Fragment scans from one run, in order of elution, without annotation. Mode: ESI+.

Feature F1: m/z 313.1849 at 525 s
- very strong (over 60%): 295.1691
- strong (25 to 60%): 99.0434 / 127.0387 / 183.1041 / 225.1288 / 267.1744 / 296.1724
- medium (5 to 25%): 123.0804 / 161.0951 / 163.1105 / 171.0814 / 181.1027 / 191.1073 / 197.1328 / 199.1125 / 207.1179 / 211.1113 / 239.1790 / 249.1630 / 253.1209 / 277.1584 / 285.1840

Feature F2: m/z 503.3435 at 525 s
- very strong (over 60%): 313.1788
- strong (25 to 60%): 295.1689
- medium (5 to 25%): 159.0801 / 193.0894 / 197.0918 / 207.1203 / 209.0957 / 211.1128 / 223.1112 / 225.1276 / 249.1647 / 251.1444 / 253.1227 / 253.1499 / 267.1762 / 277.1597 / 285.1846 / 296.1720 / 314.1832
- weak (up to 5%): 175.0733 / 221.1321 / 239.1398

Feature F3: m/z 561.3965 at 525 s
- very strong (over 60%): 295.1697
- medium (5 to 25%): 267.1741 / 296.1726 / 313.1787 / 314.1820 / 355.1880
- weak (up to 5%): 153.1284 / 225.1269 / 277.1581 / 297.1745 / 395.1754

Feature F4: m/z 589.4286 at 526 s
- very strong (over 60%): 88.0756
- medium (5 to 25%): 267.1741 / 283.1176 / 295.1679 / 313.1796
- weak (up to 5%): 89.0768 / 199.1118 / 223.1029 / 239.1802 / 249.1625 / 265.1661 / 277.1598 / 285.1795 / 296.1758 / 357.1931 / 387.1488

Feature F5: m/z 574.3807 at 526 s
- very strong (over 60%): 295.1697
- strong (25 to 60%): 296.1727
- medium (5 to 25%): 267.1743 / 313.1786 / 355.1907
- weak (up to 5%): 139.1502 / 239.1788 / 249.1644 / 253.1188 / 277.1616 / 297.1776 / 314.1854 / 356.1943

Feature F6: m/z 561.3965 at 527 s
- very strong (over 60%): 295.1691
- strong (25 to 60%): 313.1798
- medium (5 to 25%): 267.1771 / 296.1727 / 314.1835 / 315.1851 / 355.1890
- weak (up to 5%): 153.1263 / 225.1319 / 253.1203 / 268.1801 / 277.1578 / 295.2173 / 297.1781 / 356.1944 / 395.1831 / 542.3239

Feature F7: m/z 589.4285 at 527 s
- very strong (over 60%): 88.0750
- medium (5 to 25%): 89.0815 / 223.0985 / 267.1762 / 295.1712 / 296.1664 / 313.1781 / 314.1793
- weak (up to 5%): 159.0832 / 207.1179 / 225.1236 / 241.1108 / 249.1704 / 277.1530 / 283.1167 / 293.1536 / 339.1836

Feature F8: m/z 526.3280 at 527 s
- very strong (over 60%): 353.1717 / 526.3204
- strong (25 to 60%): 295.1685
- medium (5 to 25%): 335.1614 / 354.1750
- weak (up to 5%): 267.1769 / 296.1740 / 313.1758 / 355.1824

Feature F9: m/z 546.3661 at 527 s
- very strong (over 60%): 295.1690 / 357.1867
- strong (25 to 60%): 313.1803
- medium (5 to 25%): 179.0871 / 225.1255 / 239.1783 / 249.1631 / 253.1242 / 267.1747 / 268.1783 / 277.1577 / 296.1725 / 314.1819 / 329.1933 / 339.1749 / 356.1898 / 358.1896 / 529.3293
- weak (up to 5%): 207.1166 / 211.1158 / 265.1609 / 311.1821

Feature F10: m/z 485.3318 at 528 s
- very strong (over 60%): 295.1683 / 313.1781
- strong (25 to 60%): 159.0793 / 225.1256 / 267.1732 / 283.1700 / 296.1781
- medium (5 to 25%): 147.0808 / 173.1026 / 175.0787 / 211.1101 / 213.1292 / 227.1427 / 239.1150 / 239.1415 / 253.1217 / 253.1555 / 265.1572 / 277.1571 / 284.1718 / 285.1855 / 467.3102

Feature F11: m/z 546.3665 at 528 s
- very strong (over 60%): 295.1692 / 357.1864
- strong (25 to 60%): 267.1747 / 313.1791
- medium (5 to 25%): 179.0883 / 207.1174 / 225.1265 / 239.1799 / 249.1669 / 253.1217 / 277.1569 / 296.1736 / 314.1808 / 329.1876 / 339.1754 / 356.1901 / 358.1871 / 359.1855 / 529.3316 / 530.3362
- weak (up to 5%): 268.1779 / 285.1849

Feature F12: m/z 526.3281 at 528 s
- very strong (over 60%): 353.1713 / 526.3210
- strong (25 to 60%): 295.1689
- medium (5 to 25%): 296.1715 / 335.1614 / 354.1756 / 355.1783
- weak (up to 5%): 267.1756

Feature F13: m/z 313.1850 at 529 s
- very strong (over 60%): 127.0391 / 295.1691
- strong (25 to 60%): 183.1042 / 225.1283 / 267.1741
- medium (5 to 25%): 99.0439 / 121.0650 / 123.0808 / 159.0795 / 163.1117 / 171.0808 / 173.0962 / 197.0962 / 197.1324 / 201.1204 / 207.1185 / 211.1117 / 239.1802 / 253.1238 / 277.1588 / 285.1852 / 296.1718

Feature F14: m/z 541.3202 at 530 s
- very strong (over 60%): 313.1797
- strong (25 to 60%): 295.1707
- medium (5 to 25%): 95.0484 / 107.0460 / 109.1030 / 151.1146 / 225.1286 / 251.1428 / 253.1207 / 267.1731 / 277.1579 / 279.1778 / 296.1736 / 297.1816 / 314.1836
- weak (up to 5%): 197.0930 / 207.1149 / 211.1131 / 227.1078 / 251.1803 / 263.1790 / 355.1868

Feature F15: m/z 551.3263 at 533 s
- very strong (over 60%): 295.1689
- strong (25 to 60%): 353.1748 / 379.1694
- medium (5 to 25%): 267.1770 / 296.1723 / 313.1775 / 314.1875 / 355.1913 / 378.1723 / 380.1727
- weak (up to 5%): 179.1432 / 211.1070 / 239.1101 / 253.1215 / 268.1768 / 277.1517 / 278.1597 / 297.1750 / 335.1696 / 354.1761 / 356.1849 / 379.2363

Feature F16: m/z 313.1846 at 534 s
- very strong (over 60%): 127.0395
- strong (25 to 60%): 99.0441 / 183.1023 / 295.1670
- medium (5 to 25%): 128.0420 / 184.1090 / 201.1161 / 211.1107 / 225.1311 / 267.1738 / 296.1734
- weak (up to 5%): 71.0838 / 159.0811 / 171.0854 / 199.1139 / 207.1176 / 210.1027 / 212.1285 / 213.1233 / 249.1628 / 277.1576 / 285.1820

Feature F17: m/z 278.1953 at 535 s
- very strong (over 60%): 149.0231 / 233.1333
- strong (25 to 60%): 117.0711
- medium (5 to 25%): 84.0808 / 91.0533 / 105.0692 / 118.0691 / 155.0842 / 179.0813 / 191.0856 / 205.1074 / 218.1140 / 234.1359
- weak (up to 5%): 82.8661 / 84.0447 / 106.0781 / 119.0564 / 126.0606 / 167.0358 / 203.0863 / 232.8517 / 234.1597

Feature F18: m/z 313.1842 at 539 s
- very strong (over 60%): 313.1797
- medium (5 to 25%): 123.0801 / 127.0388 / 207.1137 / 225.1280 / 267.1714 / 277.1566 / 295.1688
- weak (up to 5%): 99.0444 / 145.1005 / 147.0815 / 171.0806 / 173.0994 / 175.0738 / 183.0902 / 185.0963 / 191.1129 / 211.1114 / 223.1467 / 249.1731 / 253.1199 / 267.1946

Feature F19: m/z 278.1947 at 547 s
- very strong (over 60%): 278.1915
- strong (25 to 60%): 233.1337
- medium (5 to 25%): 91.0536 / 105.0691 / 117.0726 / 149.0237 / 191.0870
- weak (up to 5%): 79.0539 / 80.9466 / 84.0855 / 129.0698 / 155.0900 / 178.0767 / 179.0827 / 192.0908 / 205.1016 / 207.1187 / 218.1113 / 221.0775 / 234.1380 / 236.1243 / 249.1293

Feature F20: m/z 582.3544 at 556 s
- very strong (over 60%): 395.1817
- medium (5 to 25%): 280.1534 / 295.1672 / 335.1616 / 336.1661 / 396.1862 / 521.3220 / 522.3256
- weak (up to 5%): 267.1750 / 353.1750 / 377.1745 / 397.1821

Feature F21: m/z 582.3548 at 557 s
- very strong (over 60%): 395.1824
- strong (25 to 60%): 396.1839
- medium (5 to 25%): 280.1578 / 295.1676 / 335.1598 / 336.1646 / 521.3190 / 580.3366
- weak (up to 5%): 187.1134 / 251.1758 / 267.1796 / 278.1338 / 307.1625 / 313.1766 / 317.1514 / 335.2068 / 336.2161 / 337.1720 / 377.1743 / 395.2607 / 397.1888 / 522.3246

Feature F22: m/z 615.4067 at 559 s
- very strong (over 60%): 295.1703 / 311.1654
- strong (25 to 60%): 167.1443 / 293.1479 / 353.1653 / 554.3937
- medium (5 to 25%): 102.0915 / 153.1268 / 175.0778 / 197.1055 / 201.0916 / 207.1048 / 227.1063 / 251.1350 / 296.1769 / 312.1692 / 313.1918 / 329.1738 / 335.1669 / 355.1925 / 356.1906 / 409.2212

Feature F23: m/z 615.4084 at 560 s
- very strong (over 60%): 295.1696
- strong (25 to 60%): 167.1461 / 293.1513 / 311.1618
- medium (5 to 25%): 123.0835 / 133.0887 / 153.1278 / 159.0886 / 201.0926 / 221.1529 / 227.1131 / 251.1493 / 265.1554 / 267.1715 / 275.1476 / 283.1699 / 296.1758 / 297.1078 / 312.1645 / 313.1747 / 329.1777 / 355.1850

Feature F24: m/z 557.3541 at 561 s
- very strong (over 60%): 295.1697
- strong (25 to 60%): 167.1436
- medium (5 to 25%): 267.1742 / 277.1594 / 296.1717 / 313.1799 / 355.1899
- weak (up to 5%): 168.1471 / 225.1278 / 239.1797 / 249.1630 / 253.1223 / 268.1802 / 278.1608 / 297.1753

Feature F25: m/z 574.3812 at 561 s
- very strong (over 60%): 295.1699
- strong (25 to 60%): 167.1437
- medium (5 to 25%): 267.1745 / 277.1587 / 296.1723 / 355.1891
- weak (up to 5%): 168.1472 / 225.1292 / 297.1750 / 313.1790 / 356.1934

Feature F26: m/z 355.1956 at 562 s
- very strong (over 60%): 295.1692
- strong (25 to 60%): 267.1744
- medium (5 to 25%): 211.1122 / 225.1309 / 239.1813 / 277.1599 / 278.1640 / 296.1707 / 355.1934
- weak (up to 5%): 109.1008 / 171.0818 / 181.1012 / 188.1293 / 197.1306 / 199.1163 / 199.1489 / 239.1004 / 240.1812 / 249.1569 / 253.1282 / 268.1787 / 313.1769

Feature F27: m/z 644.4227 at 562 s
- very strong (over 60%): 295.1695
- strong (25 to 60%): 88.0756 / 167.1435
- medium (5 to 25%): 168.1461 / 267.1714 / 277.1600 / 296.1725 / 313.1804 / 355.1908
- weak (up to 5%): 239.1780 / 297.1729 / 356.1945 / 479.3159

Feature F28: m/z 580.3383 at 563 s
- very strong (over 60%): 335.1617 / 395.1814
- strong (25 to 60%): 396.1857 / 580.3313
- medium (5 to 25%): 336.1642
- weak (up to 5%): 117.0912 / 175.1341 / 295.1699 / 337.1674 / 397.1904

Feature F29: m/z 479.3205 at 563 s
- very strong (over 60%): 167.1436 / 295.1683
- medium (5 to 25%): 168.1472 / 225.1280 / 253.1608 / 257.1184 / 267.1727 / 277.1607 / 296.1729
- weak (up to 5%): 199.1181 / 211.1106 / 212.1169 / 225.1611 / 235.1471 / 249.1677 / 262.1330 / 268.1768 / 277.1985 / 278.1603 / 297.1729

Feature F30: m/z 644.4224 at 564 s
- very strong (over 60%): 295.1695
- strong (25 to 60%): 88.0758 / 167.1435
- medium (5 to 25%): 168.1472 / 267.1734 / 277.1580 / 296.1719 / 313.1786 / 355.1886
- weak (up to 5%): 89.0787 / 297.1768 / 356.1945 / 479.3132

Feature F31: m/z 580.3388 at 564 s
- very strong (over 60%): 335.1613 / 395.1821
- strong (25 to 60%): 580.3312
- medium (5 to 25%): 336.1644 / 396.1863
- weak (up to 5%): 175.1342 / 233.1745 / 295.1659 / 337.1699 / 397.1855

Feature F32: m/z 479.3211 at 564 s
- very strong (over 60%): 167.1434 / 295.1696
- medium (5 to 25%): 168.1475 / 225.1276 / 249.1646 / 257.1171 / 267.1749 / 277.1605 / 296.1728 / 479.3141
- weak (up to 5%): 207.1197 / 235.1462 / 237.1271 / 239.1127 / 253.1626 / 278.1599 / 296.2088 / 297.1779

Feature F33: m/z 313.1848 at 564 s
- very strong (over 60%): 267.1753 / 295.1671
- strong (25 to 60%): 201.1262 / 253.1201 / 277.1560
- medium (5 to 25%): 145.0680 / 157.1011 / 159.0822 / 163.1117 / 171.1104 / 175.0759 / 183.1058 / 197.1328 / 199.1137 / 203.1429 / 207.1147 / 211.1175 / 225.1270 / 229.1206 / 235.1139 / 253.1548 / 296.1720

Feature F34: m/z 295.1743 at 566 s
- very strong (over 60%): 267.1744 / 277.1578
- strong (25 to 60%): 185.1328 / 188.1178 / 197.1322 / 207.1173 / 211.1111 / 225.1275 / 249.1650
- medium (5 to 25%): 171.1169 / 181.1016 / 183.1194 / 195.1185 / 212.1216 / 225.0914 / 239.1087 / 239.1413 / 239.1818 / 252.1516 / 253.1226 / 253.1572 / 262.1335

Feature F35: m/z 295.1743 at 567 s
- very strong (over 60%): 267.1729 / 277.1584
- strong (25 to 60%): 183.1193 / 185.1329 / 188.1198 / 207.1173 / 211.1118 / 225.1269 / 239.1787 / 249.1645 / 253.1591
- medium (5 to 25%): 159.0807 / 171.1186 / 193.1037 / 197.0956 / 197.1327 / 226.1166 / 234.1364 / 235.1097 / 252.1544 / 253.1216 / 278.1615

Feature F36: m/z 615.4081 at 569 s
- very strong (over 60%): 295.1683
- strong (25 to 60%): 355.1931
- medium (5 to 25%): 153.1312 / 167.1410 / 168.1477 / 171.0809 / 213.0944 / 239.0941 / 265.1487 / 296.1743 / 311.1612 / 314.1797 / 329.1723 / 353.1546 / 481.2889 / 554.4028 / 555.4025
- weak (up to 5%): 145.1025 / 207.1088 / 267.1800 / 275.1426 / 288.1035

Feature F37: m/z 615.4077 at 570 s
- very strong (over 60%): 295.1693 / 615.4013
- medium (5 to 25%): 131.9921 / 137.1342 / 145.1034 / 153.1320 / 167.1417 / 199.1116 / 204.0819 / 233.0792 / 267.1729 / 277.1577 / 293.1535 / 296.1776 / 297.0907 / 311.1671 / 313.1828 / 335.1593 / 336.1718 / 353.1615 / 512.3644 / 555.4048

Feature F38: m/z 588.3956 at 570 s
- very strong (over 60%): 295.1693
- medium (5 to 25%): 267.1739 / 277.1586 / 296.1723 / 313.1802 / 355.1895
- weak (up to 5%): 268.1763 / 297.1764 / 356.1938 / 493.3339

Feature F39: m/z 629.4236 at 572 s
- very strong (over 60%): 295.1660
- strong (25 to 60%): 88.0801 / 197.0974 / 265.1593 / 293.1555 / 294.1642 / 296.1723 / 311.1638 / 313.1837 / 629.4235
- medium (5 to 25%): 88.9832 / 102.0931 / 115.8770 / 134.0650 / 135.0080 / 195.1785 / 201.0910 / 212.1024 / 251.1038 / 285.1422 / 285.1690 / 594.3613

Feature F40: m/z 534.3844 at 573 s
- very strong (over 60%): 313.1802
- medium (5 to 25%): 267.1742 / 295.1698 / 314.1837 / 517.3549
- weak (up to 5%): 251.1413 / 253.1227 / 277.1586 / 285.1847 / 296.1724 / 315.1896 / 518.3591

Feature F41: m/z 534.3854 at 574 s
- very strong (over 60%): 313.1803
- medium (5 to 25%): 295.1696 / 314.1839 / 517.3472
- weak (up to 5%): 163.1127 / 267.1742 / 285.1861 / 296.1711 / 315.1863 / 331.1910

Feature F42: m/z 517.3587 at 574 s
- very strong (over 60%): 313.1806 / 517.3519
- strong (25 to 60%): 295.1688 / 314.1837
- medium (5 to 25%): 181.0963 / 195.1164 / 197.0989 / 209.0965 / 221.1321 / 223.1470 / 225.1299 / 239.1439 / 249.1627 / 251.1440 / 252.1463 / 253.1565 / 267.1711 / 269.1555 / 277.1573 / 285.1876 / 296.1748
- weak (up to 5%): 159.0812

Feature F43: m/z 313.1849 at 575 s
- very strong (over 60%): 313.1803
- medium (5 to 25%): 225.1284 / 249.1624 / 267.1751 / 295.1685 / 296.1720
- weak (up to 5%): 107.0835 / 119.0861 / 123.0803 / 163.1116 / 171.0797 / 183.1188 / 195.1154 / 197.1351 / 207.1169 / 209.1310 / 211.1129 / 239.1080 / 239.1793 / 253.1222 / 277.1597 / 285.1833

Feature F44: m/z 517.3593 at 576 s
- very strong (over 60%): 313.1796
- strong (25 to 60%): 295.1690
- medium (5 to 25%): 159.0809 / 173.0966 / 193.0861 / 197.0954 / 207.1161 / 209.0977 / 211.1108 / 221.1320 / 225.1282 / 249.1651 / 251.1448 / 252.1455 / 253.1215 / 253.1573 / 267.1730 / 277.1615 / 285.1844 / 296.1723 / 314.1832 / 331.1907

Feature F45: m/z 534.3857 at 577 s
- very strong (over 60%): 313.1802
- medium (5 to 25%): 295.1692 / 314.1836 / 517.3501
- weak (up to 5%): 163.1126 / 267.1742 / 277.1599 / 285.1854 / 296.1727 / 315.1852 / 518.3552

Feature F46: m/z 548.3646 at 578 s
- very strong (over 60%): 313.1799
- strong (25 to 60%): 295.1695
- medium (5 to 25%): 267.1738 / 296.1707 / 314.1822
- weak (up to 5%): 211.1114 / 225.1261 / 253.1233 / 277.1593 / 283.1713 / 285.1834 / 531.3287

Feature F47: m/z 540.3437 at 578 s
- very strong (over 60%): 353.1714 / 540.3360
- strong (25 to 60%): 295.1686
- medium (5 to 25%): 296.1715 / 335.1608 / 354.1764
- weak (up to 5%): 267.1712 / 313.1832 / 336.1645 / 353.2227 / 353.2380 / 355.1820

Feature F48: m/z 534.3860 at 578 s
- very strong (over 60%): 313.1804
- medium (5 to 25%): 295.1693 / 314.1830 / 517.3505
- weak (up to 5%): 225.1270 / 267.1740 / 285.1849 / 296.1717 / 315.1858 / 331.1896 / 518.3532

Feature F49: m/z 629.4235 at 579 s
- very strong (over 60%): 311.1638
- strong (25 to 60%): 88.0755 / 161.0975 / 293.1549 / 295.1687 / 329.1705
- medium (5 to 25%): 165.1308 / 195.1156 / 207.1041 / 215.1037 / 247.1455 / 251.1054 / 265.1586 / 266.1626 / 269.1533 / 275.1404 / 283.1675 / 294.1592 / 312.1664 / 313.1752 / 493.2978 / 629.4164

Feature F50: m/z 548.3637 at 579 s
- very strong (over 60%): 313.1795
- medium (5 to 25%): 267.1743 / 285.1843 / 295.1696 / 314.1821
- weak (up to 5%): 191.1071 / 225.1261 / 237.1277 / 253.1227 / 268.1761 / 277.1570 / 283.1695 / 296.1726 / 315.1864 / 531.3292

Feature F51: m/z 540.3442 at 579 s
- very strong (over 60%): 353.1717 / 540.3367
- medium (5 to 25%): 295.1687 / 296.1720 / 335.1617 / 354.1761
- weak (up to 5%): 267.1745 / 355.1805

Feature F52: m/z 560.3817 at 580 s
- very strong (over 60%): 295.1695 / 357.1859
- strong (25 to 60%): 267.1742 / 313.1799 / 358.1881
- medium (5 to 25%): 179.0884 / 197.1321 / 207.1181 / 225.1285 / 239.1777 / 249.1637 / 253.1217 / 268.1743 / 277.1581 / 296.1697 / 314.1820 / 329.1936 / 339.1757 / 356.1886 / 359.1882 / 543.3467
- weak (up to 5%): 211.1107

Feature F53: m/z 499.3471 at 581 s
- very strong (over 60%): 295.1692
- strong (25 to 60%): 267.1717 / 283.1689 / 313.1791
- medium (5 to 25%): 159.0793 / 213.1254 / 225.1292 / 227.1390 / 236.1264 / 239.1417 / 252.1201 / 253.1203 / 254.1351 / 265.1565 / 277.1559 / 285.1851 / 296.1742 / 310.1985 / 314.1830 / 481.3308 / 482.3352 / 497.3962

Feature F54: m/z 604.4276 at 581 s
- very strong (over 60%): 88.0755
- medium (5 to 25%): 89.0785 / 267.1745 / 295.1691 / 313.1771 / 539.3300
- weak (up to 5%): 147.0814 / 296.1712 / 353.1711

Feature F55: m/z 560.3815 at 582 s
- very strong (over 60%): 295.1694 / 313.1786 / 357.1855
- strong (25 to 60%): 267.1751 / 296.1734 / 356.1893 / 358.1908
- medium (5 to 25%): 207.1187 / 209.1325 / 225.1327 / 239.1806 / 249.1618 / 251.1402 / 253.1200 / 268.1754 / 277.1560 / 314.1839 / 329.1863 / 339.1756 / 359.1898 / 543.3511
- weak (up to 5%): 297.1309

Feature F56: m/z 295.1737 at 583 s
- very strong (over 60%): 295.1698
- strong (25 to 60%): 225.1268 / 267.1745 / 277.1568
- medium (5 to 25%): 93.0696 / 145.1060 / 146.1116 / 181.1028 / 195.1216 / 207.1154 / 209.1330 / 211.1196 / 213.1245 / 219.1173 / 221.0901 / 225.0899 / 237.1205 / 239.1723 / 249.1649 / 253.1170 / 253.1560 / 268.1774

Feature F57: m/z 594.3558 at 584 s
- very strong (over 60%): 335.1614 / 395.1817
- medium (5 to 25%): 336.1645 / 396.1847 / 594.3481
- weak (up to 5%): 337.1685 / 397.1922

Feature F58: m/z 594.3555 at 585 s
- very strong (over 60%): 335.1615 / 395.1813
- strong (25 to 60%): 396.1848
- medium (5 to 25%): 336.1634
- weak (up to 5%): 313.1808 / 337.1634 / 397.1889

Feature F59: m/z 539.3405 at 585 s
- very strong (over 60%): 295.1692
- medium (5 to 25%): 267.1732 / 277.1592 / 296.1724 / 353.1720 / 355.1862
- weak (up to 5%): 167.1419 / 225.1312 / 297.1744 / 313.1844 / 354.1740

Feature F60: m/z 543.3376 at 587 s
- very strong (over 60%): 313.1794
- strong (25 to 60%): 295.1688 / 314.1823 / 543.3312
- medium (5 to 25%): 153.1282 / 225.0751 / 243.0865 / 249.1672 / 251.1419 / 253.1239 / 267.1754 / 277.1604 / 296.1729 / 355.1935
- weak (up to 5%): 123.0803 / 171.0804 / 207.1209 / 211.1120 / 225.1281 / 237.1261 / 285.1826 / 297.1797

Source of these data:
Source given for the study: eudicotyledons
Mass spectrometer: Maxis II q-TOF
Preparation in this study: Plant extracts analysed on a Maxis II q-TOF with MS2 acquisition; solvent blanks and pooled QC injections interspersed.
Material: stem
Title: Various plant parts
